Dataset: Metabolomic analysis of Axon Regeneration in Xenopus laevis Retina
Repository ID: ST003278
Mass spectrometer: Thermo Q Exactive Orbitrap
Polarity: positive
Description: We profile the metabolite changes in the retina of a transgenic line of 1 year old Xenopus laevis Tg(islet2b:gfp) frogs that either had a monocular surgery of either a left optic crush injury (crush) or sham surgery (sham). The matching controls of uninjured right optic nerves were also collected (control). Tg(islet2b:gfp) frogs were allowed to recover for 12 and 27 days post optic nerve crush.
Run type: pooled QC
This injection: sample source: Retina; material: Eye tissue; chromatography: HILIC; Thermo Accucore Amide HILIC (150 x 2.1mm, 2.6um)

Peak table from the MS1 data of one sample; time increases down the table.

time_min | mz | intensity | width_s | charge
0.80 | 97.040 | 2.8e5 | 10 | -
0.80 | 388.393 | 2.6e5 | 6 | -
0.80 | 608.384 | 2.5e5 | 7 | -
0.80 | 329.193 | 2.4e5 | 9 | -
0.80 | 550.350 | 2.4e5 | 5 | -
0.80 | 347.183 | 2.2e5 | 8 | -
0.80 | 460.276 | 2.1e5 | 5 | -
0.80 | 796.540 | 1.9e5 | 6 | -
0.80 | 366.285 | 1.9e5 | 3 | -
0.80 | 830.501 | 1.8e5 | 3 | -
0.80 | 677.323 | 1.5e5 | 10 | -
0.80 | 722.504 | 1.3e5 | 16 | -
0.80 | 441.176 | 1.3e5 | 4 | -
0.80 | 473.366 | 1.3e5 | 4 | -
0.80 | 436.263 | 1.2e5 | 10 | -
0.83 | 557.179 | 1.4e6 | 5 | 1
0.83 | 354.148 | 1.3e6 | 5 | -
0.83 | 132.102 | 1.3e6 | 5 | -
0.83 | 308.243 | 1.3e6 | 6 | -
0.83 | 620.436 | 1.3e6 | 6 | 1
0.83 | 444.331 | 1.3e6 | 5 | 1
0.83 | 522.318 | 1.3e6 | 6 | 1
0.83 | 318.279 | 1.2e6 | 5 | 1
0.83 | 478.292 | 1.2e6 | 5 | 1
0.83 | 127.123 | 1.1e6 | 5 | -
0.83 | 139.123 | 1.1e6 | 5 | -
0.83 | 196.206 | 1.1e6 | 6 | -
0.83 | 387.087 | 1.1e6 | 5 | -
0.83 | 326.253 | 1.1e6 | 5 | -
0.83 | 314.305 | 1.1e6 | 5 | -
0.83 | 348.326 | 1.1e6 | 5 | -
0.83 | 182.190 | 1.0e6 | 6 | -
0.83 | 444.308 | 1.0e6 | 5 | -
0.83 | 326.378 | 9.5e5 | 6 | -
0.83 | 313.321 | 9.4e5 | 5 | 1
0.83 | 664.462 | 8.2e5 | 6 | 1
0.83 | 520.332 | 8.2e5 | 5 | -
0.83 | 495.090 | 8.1e5 | 6 | -
0.83 | 285.290 | 8.0e5 | 5 | -
0.83 | 118.123 | 7.7e5 | 9 | -
0.83 | 239.149 | 7.7e5 | 4 | -
0.83 | 173.078 | 7.6e5 | 6 | -
0.83 | 132.003 | 7.4e5 | 5 | -
0.83 | 270.279 | 7.4e5 | 5 | -
0.83 | 141.139 | 7.2e5 | 5 | -
0.83 | 366.292 | 7.2e5 | 5 | -
0.83 | 271.274 | 7.1e5 | 4 | -
0.83 | 299.305 | 7.1e5 | 4 | -
0.83 | 322.295 | 7.0e5 | 5 | -
0.83 | 350.326 | 6.8e5 | 9 | -
0.83 | 338.260 | 6.4e5 | 5 | -
0.83 | 245.110 | 6.3e5 | 4 | -
0.83 | 576.331 | 6.2e5 | 4 | -
0.83 | 336.310 | 6.0e5 | 5 | -
0.83 | 400.305 | 5.8e5 | 5 | -
0.83 | 334.337 | 5.7e5 | 6 | -
0.83 | 217.077 | 5.6e5 | 5 | -
0.83 | 434.266 | 5.6e5 | 5 | -
0.83 | 242.284 | 5.6e5 | 5 | -
0.83 | 405.053 | 5.5e5 | 5 | 1
0.83 | 233.078 | 5.5e5 | 8 | -
0.83 | 116.107 | 5.5e5 | 12 | -
0.83 | 568.342 | 5.3e5 | 5 | 1
0.83 | 208.118 | 5.3e5 | 5 | -
0.83 | 295.088 | 5.2e5 | 6 | -
0.83 | 422.383 | 5.2e5 | 4 | -
0.83 | 540.373 | 5.0e5 | 4 | -
0.83 | 368.425 | 4.9e5 | 6 | -
0.83 | 439.222 | 4.8e5 | 9 | -
0.83 | 472.339 | 4.8e5 | 4 | -
0.83 | 708.488 | 4.4e5 | 6 | 1
0.83 | 391.193 | 4.3e5 | 9 | -
0.83 | 258.279 | 4.3e5 | 5 | -
0.83 | 278.067 | 4.3e5 | 4 | -
0.83 | 312.362 | 4.1e5 | 6 | -
0.83 | 327.073 | 4.1e5 | 4 | -
0.83 | 160.133 | 4.1e5 | 5 | -
0.83 | 681.483 | 4.1e5 | 8 | -
0.83 | 564.358 | 4.1e5 | 5 | -
0.83 | 155.154 | 4.1e5 | 8 | -
0.83 | 330.315 | 4.0e5 | 8 | -
0.83 | 289.141 | 3.9e5 | 8 | -
0.83 | 425.287 | 3.8e5 | 10 | -
0.83 | 590.425 | 3.8e5 | 9 | -
0.83 | 111.092 | 3.8e5 | 9 | -
0.83 | 91.055 | 3.7e5 | 6 | -
0.83 | 634.452 | 3.7e5 | 5 | -
0.83 | 786.475 | 3.4e5 | 6 | -
0.83 | 480.353 | 3.3e5 | 6 | -
0.83 | 317.049 | 3.2e5 | 8 | -
0.83 | 579.161 | 3.2e5 | 8 | -
0.83 | 141.102 | 3.2e5 | 7 | -
0.83 | 153.139 | 3.1e5 | 8 | -
0.83 | 536.364 | 3.1e5 | 5 | -
0.83 | 148.097 | 3.1e5 | 9 | -
0.83 | 309.227 | 3.1e5 | 5 | -
0.83 | 447.358 | 2.9e5 | 3 | -
0.83 | 941.539 | 2.9e5 | 5 | -
0.83 | 477.309 | 2.8e5 | 9 | -
0.83 | 752.514 | 2.6e5 | 10 | -
0.83 | 449.373 | 2.6e5 | 7 | -
0.83 | 485.245 | 2.6e5 | 9 | -
0.83 | 144.138 | 2.5e5 | 9 | -
0.83 | 420.331 | 2.5e5 | 9 | -
0.83 | 484.251 | 2.5e5 | 9 | -
0.83 | 280.191 | 2.4e5 | 4 | -
0.83 | 632.303 | 2.3e5 | 9 | -
0.83 | 403.082 | 2.2e5 | 8 | -
0.83 | 186.185 | 2.2e5 | 6 | -
0.83 | 245.136 | 2.1e5 | 5 | -
0.83 | 307.078 | 2.1e5 | 5 | -
0.83 | 368.289 | 2.1e5 | 6 | -
0.83 | 678.477 | 2.1e5 | 7 | -
0.83 | 458.347 | 1.7e5 | 6 | -
0.83 | 206.102 | 1.7e5 | 10 | -
0.83 | 155.118 | 1.6e5 | 13 | -
0.83 | 508.333 | 1.6e5 | 4 | -
0.83 | 569.314 | 1.6e5 | 5 | -
0.90 | 321.131 | 1.4e6 | 4 | -
0.90 | 459.328 | 1.4e6 | 4 | 1
0.90 | 146.980 | 1.3e6 | 8 | -
0.90 | 132.102 | 1.3e6 | 4 | -
0.90 | 454.373 | 1.3e6 | 4 | -
0.90 | 387.087 | 1.3e6 | 4 | 1
0.90 | 268.211 | 1.3e6 | 4 | -
0.90 | 526.431 | 1.3e6 | 4 | -
0.90 | 479.358 | 1.3e6 | 4 | 1
0.90 | 453.209 | 1.3e6 | 4 | -
0.90 | 473.344 | 1.3e6 | 4 | 1
0.90 | 468.389 | 1.3e6 | 4 | 1
0.90 | 527.274 | 1.3e6 | 4 | 1
0.90 | 314.305 | 1.2e6 | 4 | -
0.90 | 380.336 | 1.2e6 | 4 | 1
0.90 | 203.175 | 1.2e6 | 4 | -
0.90 | 251.185 | 1.2e6 | 4 | -
0.90 | 483.248 | 1.2e6 | 4 | -
0.90 | 401.287 | 1.2e6 | 4 | -
0.90 | 597.339 | 1.2e6 | 4 | -
0.90 | 95.061 | 1.2e6 | 4 | -
0.90 | 867.525 | 1.2e6 | 4 | 1
0.90 | 553.313 | 1.2e6 | 4 | 1
0.90 | 366.321 | 1.1e6 | 4 | 1
0.90 | 301.216 | 1.1e6 | 4 | 1
0.90 | 444.308 | 1.1e6 | 4 | -
0.90 | 119.118 | 1.1e6 | 4 | -
0.90 | 476.306 | 1.1e6 | 4 | -
0.90 | 318.279 | 1.1e6 | 4 | -
0.90 | 326.378 | 1.0e6 | 4 | 1
0.90 | 396.331 | 1.0e6 | 4 | -
0.90 | 385.292 | 1.0e6 | 4 | -
0.90 | 277.105 | 1.0e6 | 4 | -
0.90 | 571.300 | 1.0e6 | 4 | 1
0.90 | 587.274 | 1.0e6 | 4 | 1
0.90 | 81.045 | 1.0e6 | 4 | -
0.90 | 167.154 | 9.9e5 | 4 | -
0.90 | 631.300 | 9.9e5 | 4 | -
0.90 | 173.107 | 9.8e5 | 4 | -
0.90 | 581.365 | 9.7e5 | 4 | 1
0.90 | 270.279 | 9.6e5 | 4 | -
0.90 | 512.415 | 9.5e5 | 4 | 1
0.90 | 414.215 | 9.4e5 | 4 | -
0.90 | 212.149 | 9.3e5 | 4 | -
0.90 | 445.313 | 9.2e5 | 4 | -
0.90 | 675.326 | 9.0e5 | 4 | 1
0.90 | 313.321 | 8.9e5 | 4 | -
0.90 | 195.123 | 8.9e5 | 4 | -
0.90 | 352.305 | 8.8e5 | 4 | -
0.90 | 641.365 | 8.8e5 | 4 | 1
0.90 | 348.326 | 8.6e5 | 4 | -
0.90 | 164.040 | 8.6e5 | 4 | -
0.90 | 444.331 | 8.5e5 | 4 | -
0.90 | 680.479 | 8.4e5 | 4 | -
0.90 | 509.287 | 8.3e5 | 4 | -
0.90 | 440.358 | 8.3e5 | 4 | -
0.90 | 371.276 | 8.3e5 | 4 | -
0.90 | 277.077 | 8.1e5 | 4 | -
0.90 | 127.123 | 7.9e5 | 4 | -
0.90 | 139.123 | 7.9e5 | 4 | -
0.90 | 312.289 | 7.8e5 | 4 | -
0.90 | 242.284 | 7.8e5 | 4 | -
0.90 | 478.292 | 7.8e5 | 4 | -
0.90 | 357.261 | 7.7e5 | 4 | -
0.90 | 132.003 | 7.6e5 | 4 | -
0.90 | 320.294 | 7.5e5 | 4 | -
0.90 | 285.290 | 7.4e5 | 4 | -
0.90 | 543.248 | 7.4e5 | 9 | -
0.90 | 141.139 | 7.3e5 | 4 | -
0.90 | 155.144 | 7.3e5 | 4 | -
0.90 | 547.360 | 7.3e5 | 4 | -
0.90 | 123.079 | 7.2e5 | 4 | -
0.90 | 615.326 | 7.2e5 | 4 | 1
0.90 | 299.305 | 7.1e5 | 4 | -
0.90 | 477.343 | 7.0e5 | 4 | -
0.90 | 517.370 | 6.9e5 | 4 | -
0.90 | 296.294 | 6.9e5 | 4 | -
0.90 | 495.090 | 6.8e5 | 4 | -
0.90 | 473.264 | 6.8e5 | 4 | 1
0.90 | 518.311 | 6.8e5 | 4 | -
0.90 | 625.391 | 6.7e5 | 4 | 1
0.90 | 497.235 | 6.7e5 | 4 | -
